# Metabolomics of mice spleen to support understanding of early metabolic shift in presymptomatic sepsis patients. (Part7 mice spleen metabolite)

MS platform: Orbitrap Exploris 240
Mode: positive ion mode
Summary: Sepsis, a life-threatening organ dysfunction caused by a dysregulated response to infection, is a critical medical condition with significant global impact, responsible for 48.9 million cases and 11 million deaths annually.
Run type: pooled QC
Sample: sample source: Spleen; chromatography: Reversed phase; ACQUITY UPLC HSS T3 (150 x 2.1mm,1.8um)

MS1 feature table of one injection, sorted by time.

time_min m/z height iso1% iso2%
7.29 231.207 2.3e6 - -
7.29 651.871 1.3e6 88 -
7.29 211.094 1.2e6 - -
7.29 265.035 8.7e5 - -
7.29 189.112 6.2e5 - -
7.29 725.380 6.1e5 123 -
7.29 203.128 5.6e5 - -
7.29 171.102 5.3e5 - -
7.29 834.689 4.4e5 - -
7.29 149.060 4.4e5 - -
7.29 183.102 4.0e5 - -
7.29 842.453 3.9e5 - -
7.29 834.439 3.8e5 - -
7.29 123.117 3.7e5 - -
7.30 367.238 2.4e6 - -
7.30 842.254 7.2e5 - -
7.30 842.053 5.5e5 - -
7.30 842.650 3.6e5 - -
7.32 204.105 8.9e5 - -
7.32 195.138 3.4e5 - -
7.33 101.096 2.0e6 - -
7.33 227.125 1.8e6 - -
7.33 172.133 1.7e6 - -
7.33 185.115 1.1e6 - -
7.33 155.107 9.8e5 - -
7.33 195.099 6.1e5 - -
7.33 83.086 5.8e5 - -
7.33 173.117 4.4e5 - -
7.33 109.101 3.9e5 - -
7.33 154.123 3.3e5 - -
7.34 213.160 1.0e6 - -
7.36 129.091 8.2e5 - -
7.37 651.367 2.9e6 114 -
7.37 780.199 1.1e6 - -
7.37 198.149 9.6e5 - -
7.37 974.748 5.1e5 - -
7.38 89.071 1.4e6 - -
7.38 780.000 9.6e5 - -
7.38 780.400 9.4e5 - -
7.38 177.127 7.4e5 - -
7.38 780.602 6.1e5 - -
7.38 186.149 5.8e5 - -
7.38 779.800 3.4e5 - -
7.39 254.173 3.0e6 - -
7.39 255.207 2.4e6 - -
7.39 222.146 1.8e6 - -
7.39 207.159 9.1e5 - -
7.39 151.096 4.3e5 - -
7.39 203.086 3.2e5 - -
7.39 371.240 3.1e5 - -
7.40 261.127 2.4e6 - -
7.40 225.043 1.4e6 - -
7.40 183.138 1.1e6 - -
7.40 95.085 1.1e6 - -
7.40 90.977 2.9e5 - -
7.41 289.212 1.2e6 - -
7.43 828.227 2.3e6 - -
7.43 739.883 1.9e6 - -
7.43 479.321 1.4e6 - -
7.44 739.704 2.8e6 - -
7.44 862.779 2.8e6 - -
7.44 828.429 2.5e6 - -
7.44 828.388 2.1e6 - -
7.44 862.861 1.9e6 - -
7.44 862.737 1.9e6 - -
7.44 767.766 1.9e6 - -
7.44 796.682 1.9e6 - -
7.44 350.181 1.8e6 - -
7.44 739.741 1.8e6 - -
7.44 739.668 1.7e6 - -
7.44 739.596 1.6e6 - -
7.44 828.469 1.5e6 - -
7.44 767.248 1.4e6 - -
7.44 767.287 1.3e6 - -
7.44 798.563 1.3e6 - -
7.44 798.291 1.2e6 - -
7.44 766.840 1.2e6 101 -
7.44 767.841 1.2e6 - -
7.44 900.288 1.1e6 - -
7.44 741.559 8.3e5 - -
7.44 795.869 6.4e5 - -
7.45 767.026 2.6e6 - -
7.45 828.186 2.3e6 69 -
7.45 941.164 2.2e6 - -
7.45 796.643 2.2e6 - -
7.45 796.334 2.0e6 - -
7.45 739.812 2.0e6 - -
7.45 862.654 2.0e6 94 -
7.45 900.159 2.0e6 - -
7.45 941.074 2.0e6 - -
7.45 202.078 1.8e6 - -
7.45 766.877 1.7e6 72 -
7.45 796.754 1.6e6 - -
7.45 900.332 1.2e6 - -
7.45 862.152 1.1e6 - -
7.45 766.318 9.0e5 - -
7.45 769.135 7.5e5 - -
7.45 828.507 7.0e5 - -
7.45 769.172 5.3e5 - -
7.46 652.354 2.2e6 - -
7.46 651.753 1.9e6 - -
7.46 814.440 1.9e6 135 -
7.46 862.695 1.7e6 - -
7.46 830.422 1.5e6 - -
7.46 739.525 1.2e6 - -
7.46 769.022 1.1e6 - -
7.46 652.555 1.0e6 - -
7.46 766.801 8.6e5 - -
7.46 769.060 8.4e5 - -
7.47 565.912 3.0e6 - -
7.47 565.711 2.1e6 - -
7.47 566.313 2.1e6 - -
7.47 807.445 2.0e6 184 -
7.47 309.227 1.6e6 - -
7.47 942.848 1.4e6 - -
7.47 773.839 6.8e5 - -
7.47 943.183 6.6e5 - -
7.50 563.510 2.8e6 - -
7.50 771.437 2.5e6 - -
7.50 770.635 2.2e6 70 -
7.50 642.364 2.0e6 - -
7.50 643.032 2.0e6 - -
7.50 708.880 1.2e6 96 -
7.50 716.862 7.6e5 - -
7.50 203.086 4.3e5 - -
7.50 167.107 4.2e5 - -
7.52 965.493 1.8e6 73 -
7.52 717.113 1.3e6 - -
7.52 78.210 1.3e6 - -
7.52 78.155 1.0e6 - -
7.52 709.631 8.8e5 - -
7.52 945.170 8.1e5 - -
7.52 772.599 7.9e5 - -
7.53 965.744 2.0e6 64 -
7.53 856.803 9.0e5 - -
7.53 772.997 4.4e5 - -
7.54 155.107 6.6e5 - -
7.54 293.196 4.2e5 - -
7.56 212.165 1.2e6 - -
7.57 236.072 1.9e6 - -
7.57 158.027 1.8e6 - -
7.58 197.152 7.0e5 - -
7.58 109.065 6.0e5 - -
7.58 83.086 4.1e5 - -
7.58 151.112 4.1e5 - -
7.59 287.149 2.0e6 - -
7.59 214.180 1.9e6 - -
7.59 268.188 8.7e5 - -
7.59 236.162 7.0e5 - -
7.59 891.488 4.9e5 - -
7.60 347.170 1.0e6 - -
7.60 891.822 3.8e5 - -
7.60 227.127 3.2e5 - -
7.61 207.138 2.2e6 - -
7.61 247.130 8.6e5 - -
7.63 203.128 1.3e6 - -
7.63 216.196 7.3e5 - -
7.63 669.370 5.8e5 - -
7.63 669.119 5.5e5 102 -
7.63 225.110 4.9e5 - -
7.63 743.418 4.2e5 - -
7.63 238.179 4.2e5 - -
7.63 685.881 3.9e5 - -
7.63 217.143 3.7e5 - -
7.63 185.117 3.3e5 - -
7.64 181.122 1.0e6 - -
7.64 483.304 8.5e5 - -
7.64 505.317 8.4e5 - -
7.64 461.291 6.7e5 - -
7.65 628.604 7.9e5 - -
7.65 527.330 7.4e5 - -
7.66 87.044 2.7e6 - -
7.66 683.378 2.3e6 96 -
7.66 820.253 2.1e6 - -
7.66 820.053 1.9e6 - -
7.66 570.423 1.8e6 31 -
7.66 819.852 1.8e6 27 -
7.66 683.880 1.8e6 - -
7.66 820.454 1.3e6 - -
7.66 205.143 1.3e6 - -
7.66 381.254 1.2e6 - -
7.66 683.211 1.2e6 - -
7.66 820.654 7.9e5 - -
7.66 819.651 7.5e5 - -
7.67 186.149 6.4e5 - -
7.67 241.141 6.1e5 - -
7.67 187.133 4.6e5 - -
7.67 201.149 3.5e5 - -
7.67 137.096 3.0e5 - -
7.68 332.161 2.5e6 17 -
7.68 257.222 1.4e6 - -
7.68 337.116 7.7e5 - -
7.68 315.134 7.4e5 - -
7.68 144.138 6.6e5 - -
7.68 384.296 5.8e5 - -
7.68 169.122 2.9e5 - -
7.69 163.075 9.3e5 - -
7.69 367.269 4.2e5 - -
7.71 259.238 1.7e6 - -
7.72 266.173 2.9e6 - -
